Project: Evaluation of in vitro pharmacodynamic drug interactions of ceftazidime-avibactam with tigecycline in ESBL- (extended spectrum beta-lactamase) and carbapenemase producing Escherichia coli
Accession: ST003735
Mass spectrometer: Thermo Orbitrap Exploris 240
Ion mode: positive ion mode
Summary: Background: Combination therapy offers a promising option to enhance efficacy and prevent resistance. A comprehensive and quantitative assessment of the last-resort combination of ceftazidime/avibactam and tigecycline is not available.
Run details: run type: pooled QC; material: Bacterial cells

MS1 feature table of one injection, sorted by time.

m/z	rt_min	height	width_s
120.0654	0.69	3.4e6	41
656.2254	0.69	7.5e5	5
357.0731	0.69	7.1e5	7
69.7998	0.71	6.5e6	6
611.1677	0.71	5.5e6	8
357.0666	0.71	4.4e6	10
593.1569	0.71	4.2e6	8
224.0630	0.71	4.0e6	9
568.1910	0.71	4.0e6	9
480.1568	0.71	2.5e6	6
61.5755	0.71	2.2e6	6
241.0740	0.71	1.8e6	9
167.0553	0.71	1.7e6	6
70.0217	0.71	1.3e6	7
69.9109	0.71	1.3e6	8
375.0949	0.71	1.2e6	6
505.1039	0.71	9.4e5	8
464.3580	0.71	9.4e5	4
389.1119	0.71	9.3e5	9
614.1418	0.71	8.8e5	6
508.3836	0.71	8.6e5	4
300.0609	0.71	8.6e5	6
518.2955	0.71	7.0e5	6
595.1365	0.71	6.7e5	6
492.2800	0.71	6.2e5	6
315.0927	0.71	5.9e5	9
485.2893	0.72	2.4e6	6
644.4936	0.72	2.2e6	6
149.0447	0.72	2.1e6	7
502.3160	0.72	2.0e6	6
496.4203	0.72	1.9e6	6
452.3943	0.72	1.7e6	6
540.4464	0.72	1.6e6	6
298.0813	0.72	1.5e6	7
418.2434	0.72	1.3e6	6
506.2954	0.72	1.3e6	5
322.0774	0.72	1.2e6	9
228.4161	0.72	1.0e6	7
688.1604	0.72	1.0e6	9
408.3683	0.72	9.9e5	7
73.0456	0.72	8.7e5	9
225.0427	0.72	8.6e5	9
732.5455	0.72	8.2e5	5
394.3525	0.72	7.9e5	5
420.3316	0.72	6.9e5	6
78.2460	0.72	6.7e5	7
475.2969	0.72	6.7e5	6
434.2747	0.72	6.6e5	6
391.3416	0.72	6.5e5	6
658.4731	0.72	6.5e5	4
521.1175	0.72	6.5e5	7
702.5349	0.72	6.4e5	4
399.2503	0.72	5.8e5	6
494.1723	0.72	5.8e5	8
512.4153	0.74	4.1e6	6
468.3891	0.74	3.9e6	6
556.4414	0.74	3.6e6	6
424.3631	0.74	3.4e6	6
281.0508	0.74	3.0e6	10
600.4673	0.74	3.0e6	6
406.2433	0.74	2.7e6	6
526.4311	0.74	1.9e6	6
482.4048	0.74	1.9e6	6
570.4571	0.74	1.6e6	6
438.3786	0.74	1.6e6	5
584.4726	0.74	1.6e6	6
380.3368	0.74	1.5e6	6
363.3102	0.74	1.5e6	6
688.5197	0.74	1.3e6	5
60.0443	0.74	1.2e6	12
528.4102	0.74	1.0e6	5
484.3841	0.74	8.8e5	5
570.4205	0.74	8.3e5	6
658.5089	0.74	7.8e5	6
404.2278	0.74	7.8e5	5
616.4625	0.74	7.7e5	4
504.3231	0.74	7.3e5	6
438.3421	0.74	7.0e5	5
672.5245	0.74	6.2e5	7
373.0805	0.74	6.0e5	9
86.3595	0.74	5.8e5	6
680.4793	0.75	5.4e6	9
356.0684	0.75	4.6e6	10
299.0615	0.75	3.7e6	10
248.0588	0.75	3.3e6	8
503.1072	0.75	3.0e6	9
536.1649	0.75	2.5e6	8
686.1815	0.75	2.3e6	10
687.1823	0.75	1.8e6	9
86.2485	0.75	1.5e6	8
610.1834	0.75	1.4e6	8
308.0254	0.75	1.4e6	10
741.1942	0.75	1.2e6	9
382.2797	0.75	1.1e6	5
359.0282	0.75	1.1e6	9
341.0176	0.75	9.6e5	8
761.2007	0.75	9.2e5	6
760.1997	0.75	9.0e5	9
396.3319	0.75	9.0e5	4
78.1352	0.75	9.0e5	8
684.2020	0.75	7.5e5	8
526.3946	0.75	7.4e5	5
415.0364	0.75	6.8e5	10
651.1440	0.75	6.2e5	9
836.1973	0.75	6.1e5	8
642.2097	0.77	4.6e6	10
415.2113	0.77	3.6e6	6
78.0242	0.77	3.3e6	8
716.2284	0.77	3.1e6	9
717.2286	0.77	2.4e6	9
280.2632	0.77	1.9e6	6
790.2466	0.77	1.6e6	8
268.2269	0.77	1.6e6	6
762.1787	0.77	9.6e5	9
685.1858	0.77	9.4e5	10
382.0443	0.77	9.0e5	10
577.1257	0.77	8.6e5	8
387.1930	0.78	2.8e6	6
338.3416	0.78	2.2e6	7
667.1755	0.78	2.0e6	10
432.2378	0.78	1.2e6	6
228.1956	0.78	1.0e6	8
294.2425	0.80	2.7e6	6
298.3465	0.80	2.4e6	5
298.2738	0.80	1.5e6	5
310.2375	0.80	1.4e6	6
314.2687	0.80	1.1e6	6
316.2844	0.80	9.7e5	5
336.2506	0.80	7.0e5	5
252.2320	0.80	7.0e5	5
334.2351	0.80	6.3e5	5
472.3014	0.80	6.0e5	4
370.2698	0.81	6.8e6	4
296.2582	0.81	5.8e6	7
368.4249	0.81	1.9e6	5
299.2327	0.81	1.7e6	5
327.1912	0.81	1.6e6	4
312.2531	0.81	1.6e6	6
333.2169	0.81	1.5e6	4
332.2792	0.81	1.5e6	3
347.2327	0.81	1.2e6	5
292.2269	0.81	1.2e6	6
278.2476	0.81	1.2e6	5
270.3154	0.81	1.1e6	6
344.2426	0.81	1.1e6	6
226.1800	0.81	9.7e5	4
340.2229	0.83	7.7e6	4
271.2015	0.83	6.7e6	4
227.1753	0.83	6.3e6	6
368.2542	0.83	3.6e6	3
305.1858	0.83	3.4e6	4
354.2386	0.83	2.7e6	5
325.1756	0.83	2.1e6	3
331.2011	0.83	2.0e6	4
358.3677	0.83	1.6e6	4
181.1334	0.83	1.4e6	4
402.2385	0.83	1.1e6	4
352.2228	0.83	8.3e5	6
398.2284	0.83	6.5e5	4
213.1597	0.84	4.5e6	4
392.2542	0.84	3.8e6	5
158.1174	0.84	1.8e6	12
261.1596	0.84	1.7e6	4
324.1917	0.84	1.7e6	11
358.2336	0.84	1.2e6	3
291.1701	0.84	1.1e6	14
359.1811	0.84	8.9e5	3
381.2140	0.84	8.0e5	6
425.2758	0.84	7.5e5	5
460.2638	0.84	7.5e5	6
414.2598	0.84	7.0e5	5
455.2865	0.84	6.1e5	5
315.1912	0.84	6.1e5	6
245.1284	0.86	7.6e6	6
257.1859	0.86	4.0e6	11
229.1005	0.86	3.0e6	6
489.2373	0.86	1.5e6	7
498.3031	0.86	1.4e6	4
511.2869	0.86	9.4e5	6
582.3245	0.86	8.3e5	4
417.2166	0.86	8.0e5	3
553.3333	0.86	7.6e5	4
287.1964	0.86	7.1e5	11
386.2286	0.86	6.9e5	6
612.3346	0.86	6.9e5	4
454.2659	0.86	5.8e5	6
247.1439	0.86	5.8e5	6
369.1656	0.87	1.3e6	10
553.8011	0.87	1.1e6	6
303.2139	0.89	1.2e6	7
376.2553	0.89	8.5e5	9
227.1389	0.91	3.1e6	15
497.2715	0.92	2.7e6	8
191.1542	0.92	2.6e6	12
261.1268	0.92	9.4e5	12
527.2821	0.92	9.3e5	8
179.1542	0.92	7.9e5	11
433.2426	0.92	6.4e5	10
571.4170	0.92	6.1e5	6
431.2498	0.92	6.0e5	14
463.2889	0.94	2.4e6	9
411.2601	0.94	2.0e6	18
213.1233	0.94	1.5e6	21
479.2627	0.94	1.5e6	9
364.1841	0.94	9.4e5	8
440.2503	0.94	8.6e5	11
243.1702	0.94	6.2e5	17
332.2178	0.95	4.4e6	21
415.2550	0.95	3.8e6	13
479.2972	0.95	2.2e6	14
270.1924	0.95	1.8e6	15
374.2284	0.95	1.8e6	18
371.2287	0.95	1.2e6	18
321.1808	0.95	1.0e6	9
360.1919	0.95	1.0e6	23
243.1492	0.95	7.7e5	10
328.1866	0.95	7.7e5	8
397.2444	0.95	6.3e5	15
165.1385	0.95	6.0e5	12
255.1702	0.97	3.4e6	6
376.1864	0.97	3.0e6	7
261.1231	0.97	1.8e6	13
259.1651	0.97	1.8e6	6
485.2603	0.98	2.3e6	4
340.1865	0.98	1.6e6	6
584.3284	0.98	1.6e6	5
360.1585	0.98	1.2e6	6
151.1228	0.98	1.2e6	16
412.2228	0.98	1.1e6	5
225.1233	0.98	1.0e6	19
244.1371	0.98	6.5e5	6
178.0684	0.98	6.4e5	7
173.1283	0.98	6.3e5	18
366.2361	1.00	5.6e6	11
382.2100	1.00	3.5e6	10
782.5375	1.00	2.7e6	6
360.2127	1.00	2.5e6	14
471.2447	1.00	2.5e6	6
318.2021	1.00	2.1e6	17
350.1743	1.00	1.7e6	20
247.1110	1.00	1.4e6	8
780.5213	1.00	1.3e6	6
295.1108	1.00	1.1e6	6
201.1233	1.00	9.7e5	18
211.1077	1.00	9.4e5	21
449.2732	1.00	9.3e5	10
183.1126	1.00	8.6e5	13
333.2215	1.00	7.8e5	19
343.2355	1.00	7.6e5	6
169.0971	1.00	7.5e5	24
245.1757	1.00	6.7e5	11
406.1971	1.00	6.5e5	6
487.3122	1.00	6.0e5	6
273.1808	1.00	5.8e5	13
570.3490	1.00	5.7e5	12
413.2756	1.01	7.0e6	7
588.4323	1.01	5.6e6	5
181.0970	1.01	3.8e6	8
242.1862	1.01	3.6e6	23
289.1543	1.01	3.6e6	6
659.4698	1.01	3.3e6	10
586.3804	1.01	3.2e6	6
683.4692	1.01	3.0e6	6
489.2736	1.01	2.7e6	6
376.2227	1.01	2.5e6	6
199.1804	1.01	2.4e6	8
364.2204	1.01	1.6e6	11
709.4827	1.01	1.5e6	6
505.3020	1.01	1.3e6	6
588.3422	1.01	1.2e6	5
185.1647	1.01	1.2e6	12
707.4670	1.01	1.2e6	6
380.1944	1.01	1.1e6	9
316.1289	1.01	1.1e6	7
620.3646	1.01	9.0e5	7
445.3017	1.01	8.8e5	7
327.2106	1.01	8.1e5	22
622.4165	1.01	7.3e5	6
586.3261	1.01	7.1e5	6
584.3644	1.01	6.9e5	11
414.2347	1.01	6.5e5	17
572.3106	1.01	6.4e5	4
585.4328	1.01	6.2e5	7
574.4171	1.01	5.8e5	12
669.4537	1.03	6.5e6	5
199.1076	1.03	4.4e6	21
655.4381	1.03	3.8e6	9
510.3282	1.03	3.8e6	10
657.4540	1.03	3.8e6	10
150.0582	1.03	3.5e6	41
330.2385	1.03	2.5e6	9
394.2335	1.03	2.4e6	15
461.2732	1.03	1.9e6	15
104.0705	1.03	1.6e6	51
532.3101	1.03	1.5e6	10
693.4511	1.03	1.5e6	6
754.5063	1.03	1.4e6	8
572.4011	1.03	1.3e6	14
681.4515	1.03	1.2e6	8
477.2468	1.03	1.1e6	8
337.2232	1.03	8.8e5	10
515.3267	1.03	8.6e5	10
766.5061	1.03	8.4e5	8
408.2490	1.03	8.4e5	8
246.1827	1.03	7.8e5	14
679.4362	1.03	6.2e5	11
691.4363	1.03	6.2e5	5
740.4908	1.03	6.1e5	7
548.2838	1.03	6.0e5	19
366.1788	1.04	1.3e6	16
74.0599	1.04	1.1e6	169
171.1491	1.04	9.0e5	21
378.2135	1.04	8.3e5	19
245.1775	1.06	8.5e5	17
643.4382	1.08	3.1e6	12
199.1440	1.08	2.1e6	21
350.2047	1.08	1.9e6	17
336.1916	1.08	1.4e6	22
631.4382	1.08	8.6e5	12
665.4202	1.08	7.3e5	8
653.4210	1.08	6.0e5	8
560.4012	1.09	2.2e6	13
263.1425	1.09	9.7e5	16
641.4223	1.09	6.9e5	9
137.1072	1.09	6.0e5	14
314.2073	1.11	3.9e6	20
326.2073	1.11	3.7e6	23
338.2048	1.11	2.9e6	11
354.1788	1.11	1.5e6	16
88.1120	1.11	8.9e5	13
544.3700	1.12	8.6e5	12
155.0814	1.17	1.8e6	21
90.0548	1.18	3.3e6	44
106.0497	1.20	1.2e6	47
332.3310	1.43	7.0e6	31
354.2386	1.43	1.0e6	5
347.2328	1.43	6.0e5	5
315.2277	1.45	7.8e5	5
341.2070	1.45	6.2e5	5
340.2229	1.46	5.3e6	5
370.2699	1.46	3.0e6	6
252.1475	1.46	9.8e5	18
251.1569	1.46	6.0e5	12
297.2171	1.48	1.6e6	5
283.2014	1.48	6.4e5	5
304.2997	1.49	3.7e6	31
301.2120	1.49	2.5e6	6
327.1913	1.49	1.2e6	6
359.2174	1.49	8.0e5	4
400.2806	1.49	6.4e5	6
154.0862	1.52	5.9e6	16
356.2543	1.52	4.0e6	4
195.1127	1.52	2.7e6	4
365.1859	1.52	1.7e6	5
467.3225	1.52	1.6e6	5
313.1544	1.52	5.8e5	6
368.2543	1.54	5.3e6	4
144.1018	1.54	4.5e6	4
331.2015	1.54	4.2e6	4
287.1964	1.54	4.0e6	5
325.1756	1.54	2.9e6	4
147.1127	1.54	9.8e5	77
239.1489	1.54	9.8e5	6
357.2019	1.54	9.7e5	4
386.2649	1.54	9.3e5	5
112.1120	1.54	8.7e5	5
335.1964	1.54	8.3e5	6
317.1857	1.54	5.8e5	4
191.1542	1.55	4.5e6	4
243.1703	1.55	4.1e6	3
323.1423	1.55	2.7e6	3
363.2277	1.55	2.3e6	4
311.1600	1.55	2.2e6	4
453.3070	1.55	2.1e6	5
312.1917	1.55	1.8e6	4
294.1811	1.55	1.7e6	5
397.2119	1.55	1.1e6	4
372.2492	1.55	1.1e6	4
339.1703	1.55	1.0e6	4
195.1226	1.55	1.0e6	8
181.1335	1.55	1.0e6	5
402.2387	1.55	1.0e6	5
349.2120	1.55	9.8e5	5
384.2490	1.55	7.3e5	4
393.2021	1.55	7.0e5	4
343.1864	1.55	6.1e5	4
362.2070	1.55	6.0e5	4
275.1424	1.57	6.3e6	5
178.0684	1.57	6.0e6	4
192.1019	1.57	5.5e6	4
261.1232	1.57	4.9e6	4
213.1233	1.57	4.8e6	4
273.1808	1.57	1.8e6	10
370.2335	1.57	1.5e6	5
274.2740	1.57	1.1e6	3
187.1229	1.57	8.0e5	3
167.0814	1.57	7.2e5	5
251.1754	1.57	6.7e5	3
151.1229	1.59	6.6e6	4
163.1229	1.59	1.3e6	10
